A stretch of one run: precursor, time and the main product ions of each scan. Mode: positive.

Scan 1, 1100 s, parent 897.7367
45.0458 | 30
46.0654 | 100
119.0866 | 31
251.1862 | 16
392.2856 | 13
465.3945 | 17
482.8593 | 16
551.4874 | 18
575.4974 | 17
576.5123 | 34
599.5049 | 13
600.5151 | 16
601.8074 | 20
603.5370 | 56
624.4863 | 17
625.7607 | 13
704.7975 | 38
731.9999 | 42
746.6528 | 36
801.7099 | 13
829.5937 | 13
880.7308 | 23

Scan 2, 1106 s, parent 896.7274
40.9607 | 3
46.0654 | 9
64.9775 | 1
175.1465 | 1
203.1798 | 1
226.9455 | 2
269.2228 | 2
287.2365 | 3
391.2888 | 2
575.4948 | 14
576.5112 | 2
577.5037 | 2
599.5004 | 5
623.4991 | 3
634.8812 | 1
744.6541 | 1
783.0059 | 2
795.6389 | 2
828.5579 | 2
879.7500 | 1
888.0786 | 3
896.7195 | 100

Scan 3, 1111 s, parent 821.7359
83.0868 | 14
107.0836 | 13
135.1153 | 19
166.1658 | 11
226.9494 | 17
271.0923 | 14
285.2367 | 15
420.8181 | 15
519.4382 | 10
521.4617 | 18
522.4592 | 31
523.4723 | 31
524.4744 | 64
539.4053 | 12
547.4722 | 74
548.4737 | 100
549.4845 | 14
550.4902 | 10
575.4965 | 39
576.5049 | 91
577.5119 | 21
821.7312 | 57

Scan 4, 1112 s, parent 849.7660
46.0657 | 100
309.2792 | 22
340.2916 | 20
383.3279 | 17
410.8344 | 24
549.3005 | 20
549.4878 | 61
550.4869 | 97
552.4970 | 17
575.5043 | 24
576.5041 | 79
577.5155 | 28
578.5232 | 58
590.5098 | 14
603.5333 | 30
604.5369 | 82
625.5272 | 21
675.6508 | 11
781.5497 | 21
782.4732 | 14
782.5630 | 61
849.7674 | 78

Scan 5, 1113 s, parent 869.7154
40.9607 | 17
198.9789 | 13
243.2163 | 33
261.2195 | 24
277.2116 | 58
547.4728 | 18
549.4598 | 17
572.4784 | 13
573.4866 | 50
575.5018 | 100
576.5010 | 27
587.4567 | 17
589.4768 | 24
597.4932 | 40
613.4750 | 68
614.4951 | 45
683.5752 | 14
773.6560 | 13
802.8348 | 15
824.4678 | 16
852.7133 | 14
853.7176 | 26

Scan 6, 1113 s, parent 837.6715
148.0189 | 2
166.1252 | 7
226.9487 | 5
231.1714 | 6
234.1688 | 6
430.9159 | 6
524.4732 | 3
552.4894 | 4
577.5174 | 7
579.8939 | 7
616.3727 | 3
652.7223 | 3
685.7430 | 9
717.6667 | 4
728.5645 | 11
769.4642 | 3
778.6036 | 48
791.6041 | 2
806.3599 | 5
821.5911 | 4
828.5482 | 16
837.6715 | 100

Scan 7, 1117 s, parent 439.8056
172.8613 | 6
201.8589 | 15
216.1753 | 21
228.7960 | 31
246.8083 | 10
273.2164 | 8
273.7962 | 25
275.9409 | 9
277.8290 | 10
283.2059 | 10
297.7904 | 10
309.9655 | 8
318.7946 | 100
319.7982 | 8
320.1223 | 6
346.1985 | 9
351.9739 | 12
361.7894 | 9
363.7895 | 39
364.7918 | 6
375.7878 | 6
408.7870 | 19

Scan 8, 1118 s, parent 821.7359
95.0847 | 20
147.1165 | 19
245.8421 | 11
263.2325 | 13
314.2817 | 12
357.2581 | 23
438.2720 | 18
514.1246 | 14
521.4491 | 32
522.4573 | 33
523.4702 | 54
524.4711 | 91
525.4697 | 16
539.4028 | 10
547.4691 | 87
547.9457 | 12
548.4760 | 93
550.4860 | 16
575.5048 | 26
576.5034 | 100
604.5209 | 13
821.7332 | 90

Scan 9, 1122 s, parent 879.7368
55.0532 | 3
80.9443 | 3
184.0716 | 22
285.2190 | 2
325.8039 | 2
410.8287 | 3
599.4943 | 5
624.4971 | 5
664.8140 | 2
703.5395 | 2
711.7479 | 4
715.0109 | 3
733.1693 | 1
743.6932 | 3
780.9592 | 2
801.5163 | 3
811.9074 | 3
828.0145 | 3
834.9092 | 2
847.4446 | 2
847.7589 | 3
879.7354 | 100

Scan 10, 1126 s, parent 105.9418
45.9797 | 2
55.9350 | 55
58.0641 | 2
62.9814 | 2
64.9784 | 100
71.9305 | 11
72.9383 | 4
73.9462 | 4
85.9991 | 4

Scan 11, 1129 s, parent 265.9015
85.9445 | 5
113.8700 | 38
115.8833 | 20
121.0483 | 14
129.8654 | 8
138.0680 | 8
148.9092 | 10
159.8746 | 100
174.9130 | 25
175.8641 | 5
180.8708 | 8
182.0240 | 14
183.8626 | 14
189.8740 | 8
189.9472 | 4
194.9187 | 12
199.8662 | 17
203.8628 | 48
208.1255 | 5
208.9045 | 8
214.8783 | 7
218.8351 | 9

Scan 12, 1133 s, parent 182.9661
51.9394 | 10
56.9428 | 25
79.9471 | 17
82.9589 | 25
85.9451 | 11
93.9744 | 38
96.9371 | 79
97.9452 | 100
97.9687 | 10
100.9319 | 10
106.9531 | 34
107.0835 | 21
114.9494 | 18
124.9655 | 36
132.8997 | 11
134.9122 | 7
137.9623 | 33
138.8764 | 23
141.9615 | 28
154.9084 | 8
162.9681 | 8
164.9071 | 10

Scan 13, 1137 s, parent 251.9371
55.9343 | 26
72.9366 | 19
97.9657 | 30
100.9304 | 100
101.9348 | 30
113.8669 | 21
113.8857 | 18
131.8787 | 24
133.8963 | 17
133.9216 | 25
157.8737 | 60
161.9245 | 19
162.9046 | 25
175.9791 | 28
176.8716 | 42
189.9442 | 35
201.8614 | 26
208.8348 | 24
210.9070 | 43
215.9359 | 22
220.9324 | 17
232.7937 | 24

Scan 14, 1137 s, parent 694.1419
431.0040 | 59
557.7725 | 48
577.8074 | 10
597.6696 | 28
605.7136 | 30
609.1783 | 100
619.7728 | 19
645.0742 | 36
658.6152 | 20
694.1397 | 69

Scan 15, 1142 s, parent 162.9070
61.9273 | 100
67.9344 | 2
74.9999 | 9
77.0382 | 10
78.0323 | 6
93.9283 | 13
102.9534 | 67
105.0086 | 8
118.9193 | 43
134.9003 | 18
141.9934 | 3
147.0782 | 15

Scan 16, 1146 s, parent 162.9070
55.9347 | 21
61.9282 | 100
74.9371 | 23
80.0495 | 19
86.9646 | 10
88.9550 | 3
90.9799 | 8
102.9537 | 19
104.9918 | 21
105.0341 | 10
118.9219 | 11
121.0487 | 12
128.9088 | 7
130.9093 | 17
134.8944 | 27
134.9086 | 21
160.9093 | 7

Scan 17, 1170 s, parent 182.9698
51.9400 | 13
55.9341 | 2
67.9305 | 7
68.9436 | 21
69.9506 | 18
78.9516 | 13
85.9448 | 26
93.9743 | 22
96.9375 | 62
97.9456 | 100
97.9666 | 37
100.9335 | 2
100.9561 | 14
103.1391 | 5
113.9408 | 17
122.9211 | 2
122.9499 | 6
133.9137 | 13
137.9644 | 22
164.9035 | 2

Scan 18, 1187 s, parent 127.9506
51.9396 | 5
53.9397 | 16
54.9477 | 62
55.9347 | 31
55.9448 | 17
56.9408 | 9
57.9353 | 100
58.9430 | 60
59.9305 | 11
67.9342 | 8
70.0636 | 6
70.9410 | 13
71.9301 | 59
81.9369 | 7
82.0652 | 4
84.0779 | 4
84.9453 | 5
86.9357 | 5
95.9521 | 6
96.9373 | 7
98.9614 | 57
99.9678 | 5

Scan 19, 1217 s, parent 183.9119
55.9346 | 63
55.9576 | 2
56.9421 | 8
78.9836 | 20
83.9511 | 10
93.9743 | 12
96.9591 | 4
97.9387 | 16
106.0379 | 14
109.9679 | 15
111.9775 | 26
112.0170 | 2
124.9442 | 23
133.9126 | 100
134.8914 | 7
142.9568 | 7
165.9010 | 30

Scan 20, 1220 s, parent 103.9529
43.9842 | 9
45.9802 | 5
53.9399 | 12
55.9350 | 13
60.0827 | 3
60.9878 | 3
62.9827 | 100
71.9530 | 7
77.0393 | 4
90.9891 | 2

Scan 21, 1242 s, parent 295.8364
164.8725 | 6
172.8572 | 9
176.8359 | 3
187.8247 | 11
189.8443 | 80
189.8951 | 3
191.9036 | 26
195.8808 | 20
202.8920 | 18
205.8406 | 36
208.0356 | 5
209.0543 | 3
233.8370 | 100
249.8310 | 71
261.2970 | 25

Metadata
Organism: Homo sapiens
Mass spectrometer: 6545 Q-TOF LC/MS
Dose: 5 uL injection
Method: reversed-phase LC
Dataset: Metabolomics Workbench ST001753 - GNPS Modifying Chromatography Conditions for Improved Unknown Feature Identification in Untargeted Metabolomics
